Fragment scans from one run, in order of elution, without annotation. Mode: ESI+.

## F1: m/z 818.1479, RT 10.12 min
ProductMz,norm. int.
549.4849,100
547.4710,27
519.4460,21
573.4879,14
545.4577,13
575.5034,10
521.4561,8
551.5078,7
577.5211,7
801.7043,4
495.4610,3
237.2116,3
495.4382,3
575.5316,2
800.7988,2
265.2586,2
235.1996,2
313.2727,2

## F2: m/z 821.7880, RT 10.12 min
ProductMz,norm. int.
550.4882,100
522.4582,91
549.4850,77
576.5048,75
521.4545,74
548.4740,60
604.5368,53
575.5015,48
578.5198,45
547.4708,40
603.5344,24
577.5175,23
804.7158,20
524.4764,19
523.4687,11
819.1188,6
237.2216,5
265.2525,5

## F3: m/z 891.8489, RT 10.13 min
ProductMz,norm. int.
88.1137,100
578.5197,91
577.5170,46
606.5507,18
604.5386,14
874.7571,14
89.1164,11
605.5478,8
603.5326,7
592.4994,4
618.5135,3
591.4982,2
89.0717,2
888.9276,2
576.4973,2

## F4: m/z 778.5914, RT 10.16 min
ProductMz,norm. int.
778.5900,100
116.1431,36
743.6219,22
473.3266,8
479.4561,6
221.0434,5
507.4729,4
743.5843,3
524.4611,2
743.6724,2
237.0461,2
491.3461,2
701.5541,2
575.5010,1
761.6119,1
209.0151,1
743.6526,1
725.6155,1

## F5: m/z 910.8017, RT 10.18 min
ProductMz,norm. int.
892.8424,100
893.7571,50
611.4994,31
639.5313,30
613.5151,25
564.5023,20
575.5016,18
565.5084,18
610.5931,15
573.4858,13
625.5143,12
563.4988,12
587.5019,11
262.2528,10
601.5182,9
561.4863,9
599.5012,7
589.5168,7

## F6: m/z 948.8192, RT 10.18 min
ProductMz,norm. int.
575.5021,100
931.7712,75
649.5170,66
677.5493,55
651.5290,27
603.5246,27
602.5210,25
601.5164,25
339.2791,19
625.5096,11
311.2551,10
650.5209,7
573.4855,7
624.5054,6
577.5166,6
945.7618,6
913.7678,6
321.2579,5

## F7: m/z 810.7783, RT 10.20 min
ProductMz,norm. int.
537.4784,100
565.5072,84
536.4738,82
551.4911,79
510.4585,70
511.4614,68
550.4882,61
564.5043,60
539.4894,57
538.4879,48
579.5233,38
525.4760,32
509.4533,28
524.4724,26
535.4679,25
578.5184,24
523.4642,23
549.4858,20

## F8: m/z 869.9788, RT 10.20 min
ProductMz,norm. int.
601.5168,100
547.4702,97
853.7224,30
603.5314,24
573.4874,18
597.4821,16
571.4711,14
313.2722,14
599.4999,12
549.4906,12
523.4680,8
575.5071,7
233.1911,7
271.2395,7
289.2523,6
627.5222,5
339.2935,5
309.2442,4

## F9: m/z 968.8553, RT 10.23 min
ProductMz,norm. int.
968.8534,100
88.1135,12
603.5341,11
669.5438,2
629.5452,1
573.4852,1
575.5044,1
951.8196,1
951.7526,1
102.1280,1
339.2832,1
965.7433,1
933.8219,1
645.5417,1
953.7345,1

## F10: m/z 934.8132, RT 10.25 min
ProductMz,norm. int.
589.5186,100
603.5334,58
917.7624,27
649.5197,22
635.5044,22
852.7169,15
916.8451,14
611.5052,12
587.5054,10
885.7897,7
599.5052,7
625.5180,6
311.2376,5
613.5101,5
661.5154,5
339.2828,4
623.4916,4
637.5347,4

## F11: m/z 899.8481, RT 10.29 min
ProductMz,norm. int.
576.5054,100
575.5026,75
600.5065,69
882.7617,62
628.5375,49
604.5370,48
599.5027,43
602.5214,42
603.5347,26
601.5184,26
627.5342,25
339.2898,16
864.7525,15
578.5220,12
289.2535,11
630.5536,11
340.2935,10
311.2589,9

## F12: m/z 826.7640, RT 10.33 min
ProductMz,norm. int.
826.7675,100
552.4967,19
553.5045,14
551.4981,14
526.4836,13
525.4809,10
580.5317,10
581.5298,9
579.5210,8
527.4883,7
550.4927,6
554.5128,5
524.4760,4
555.5142,3
578.5225,3
523.4639,2
555.5369,1
809.7302,1

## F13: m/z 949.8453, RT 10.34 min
ProductMz,norm. int.
604.5388,100
603.5350,63
650.5231,53
932.7804,30
649.5170,24
626.5207,9
339.2885,6
311.2364,6
628.5393,5
602.5233,4
312.2413,4
625.5145,4
293.2267,4
340.2927,4
946.7778,3
601.5184,3
652.5383,3
624.5119,3

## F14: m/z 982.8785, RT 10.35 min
ProductMz,norm. int.
982.8709,100
102.1290,15
603.5431,5
604.5370,3
848.7614,3
88.1106,3
575.5047,3
881.7612,3
848.7878,2
965.9027,2
897.7242,2
650.4977,1
979.7521,1
74.0938,1

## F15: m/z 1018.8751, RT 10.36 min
ProductMz,norm. int.
1018.8731,100
1001.7032,48
88.1148,11
958.7302,9
549.4919,8
550.4857,7
604.5485,5
576.4965,4
575.4919,4
629.5554,4
1001.7505,3
677.4230,3
677.4561,3
550.5134,2
603.5455,2
578.5255,2
625.4999,2
1000.7267,2

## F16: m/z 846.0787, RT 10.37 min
ProductMz,norm. int.
577.5176,100
547.4682,47
575.4996,29
549.4984,18
573.4762,17
573.5048,16
603.5251,14
523.4885,12
549.4783,9
603.5536,7
563.4888,6
576.5004,5
265.2462,4
601.5204,4
576.5183,3
574.4996,3
545.4708,2
339.2910,2

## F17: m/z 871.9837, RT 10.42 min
ProductMz,norm. int.
603.5322,100
573.4857,60
549.4861,24
601.5280,15
855.7460,13
575.5000,11
577.5042,6
572.5844,4
577.5376,4
547.4769,4
311.2598,4
548.4738,3
572.4651,3
602.5180,3
599.4937,3
854.7246,3
784.5820,3
576.5071,3

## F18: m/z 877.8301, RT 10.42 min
ProductMz,norm. int.
577.5082,100
578.5122,90
605.5391,59
576.5045,57
606.5427,52
604.5328,46
579.5229,37
580.5263,28
603.5261,26
860.7653,19
575.4999,14
602.5189,11
551.4930,6
552.4926,5
550.4841,5
340.2913,4
842.7593,3
874.9856,3

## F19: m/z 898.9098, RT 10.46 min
ProductMz,norm. int.
575.5032,100
599.5017,45
629.5469,34
577.5175,34
881.7550,31
627.5357,25
603.5312,19
601.5166,18
625.5159,17
551.4992,12
573.4863,9
339.2900,9
289.2524,7
597.4858,6
271.2423,5
313.2748,4
549.4882,4
863.7394,4

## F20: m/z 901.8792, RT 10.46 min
ProductMz,norm. int.
602.5205,100
604.5350,98
601.5165,78
603.5322,77
884.7759,74
630.5521,42
576.5056,39
578.5207,35
340.2936,33
575.5026,27
628.5375,26
577.5175,23
629.5506,22
339.2890,22
866.7678,18
263.2375,13
550.4911,13
627.5333,12

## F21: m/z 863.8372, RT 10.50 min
ProductMz,norm. int.
564.5052,100
578.5215,60
563.5016,59
590.5219,48
577.5179,31
604.5377,29
592.5367,28
589.5184,24
576.5057,20
591.5320,13
603.5340,12
575.5023,10
846.7610,8
566.5200,7
562.4905,5
550.4891,4
565.5159,4
552.5008,4

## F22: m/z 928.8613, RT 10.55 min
ProductMz,norm. int.
605.5400,100
604.5367,97
629.5397,58
628.5359,48
911.7957,39
603.5330,35
627.5310,14
340.2921,12
339.2888,11
893.7811,9
289.2514,6
290.2565,6
271.2403,4
925.8589,4
272.2443,4
341.2976,4
607.5542,4
631.5544,3

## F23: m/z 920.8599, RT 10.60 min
ProductMz,norm. int.
920.8561,100
88.1128,11
578.5163,4
577.5187,3
860.7827,2
603.5319,1
860.7515,1
903.8795,1
604.5384,1
903.9093,1
59.0628,1
881.7438,1
903.7783,1

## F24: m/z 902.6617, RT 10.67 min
ProductMz,norm. int.
603.5319,100
577.5172,29
885.7886,28
629.5482,27
605.5410,24
601.5186,16
631.5648,10
575.5034,9
339.2897,8
605.1452,7
265.2523,7
551.5033,7
604.9515,5
604.5624,5
899.9322,5
867.7781,4
605.3330,4
579.5327,3

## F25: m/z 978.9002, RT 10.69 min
ProductMz,norm. int.
655.5646,100
961.8211,80
679.5646,65
631.5641,59
627.5332,35
629.5478,28
603.5330,24
605.5475,21
339.2879,16
651.5339,15
657.5790,15
677.5474,14
653.5454,13
601.5157,9
943.8101,8
633.5794,7
271.2417,5
705.5777,5

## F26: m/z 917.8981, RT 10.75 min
ProductMz,norm. int.
618.5531,100
617.5485,54
604.5383,48
603.5344,28
592.5370,22
630.5524,17
900.8069,17
616.5380,13
632.5690,13
590.5200,12
591.5345,12
606.5510,11
644.5686,10
629.5507,8
605.5459,7
589.5198,7
631.5635,6
615.5320,6

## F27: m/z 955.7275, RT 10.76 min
ProductMz,norm. int.
656.5663,100
938.8235,87
632.5668,82
604.5361,64
655.5638,61
631.5640,49
603.5329,45
628.5361,29
578.5201,25
630.5515,22
920.8173,18
682.5812,18
627.5323,15
577.5167,15
339.2886,12
629.5485,12
654.5499,9
606.5508,8

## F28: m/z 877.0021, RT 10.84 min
ProductMz,norm. int.
577.5186,100
603.5348,48
605.5458,5
575.5040,4
859.7760,3
576.5041,2
578.5214,2
265.2532,1
604.5405,1
549.4874,1

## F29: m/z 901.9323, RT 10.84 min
ProductMz,norm. int.
603.5355,100
602.5226,53
604.5344,33
601.5187,23
578.5233,18
577.5177,13
884.7734,10
630.5548,7
619.5644,4
339.2876,4
629.5432,3
628.5571,3
265.2527,3
576.5175,3
340.2952,3
601.6252,3
575.4968,3
628.5265,3

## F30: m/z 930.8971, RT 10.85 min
ProductMz,norm. int.
631.5630,100
603.5320,76
605.5466,40
629.5477,37
913.8198,36
657.5795,23
577.5174,20
659.5967,15
633.5850,12
575.5024,11
927.8728,7
265.2525,6
339.2893,6
895.8117,5
293.2841,3
633.2090,3
367.3212,3
601.5186,3

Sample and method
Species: Homo sapiens
Method: positive mode QTOF
Material: cells
Time: 24 hours
Genotype: mock
Dose: 200 uM
Strain: HuH-7_Lok
Medium: delipidated serum DMEM
Treatment: BSA-oleic acid
Study: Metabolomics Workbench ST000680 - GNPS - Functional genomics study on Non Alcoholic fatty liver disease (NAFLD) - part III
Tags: Metabolomics Workbench, ST000680, MS analysis
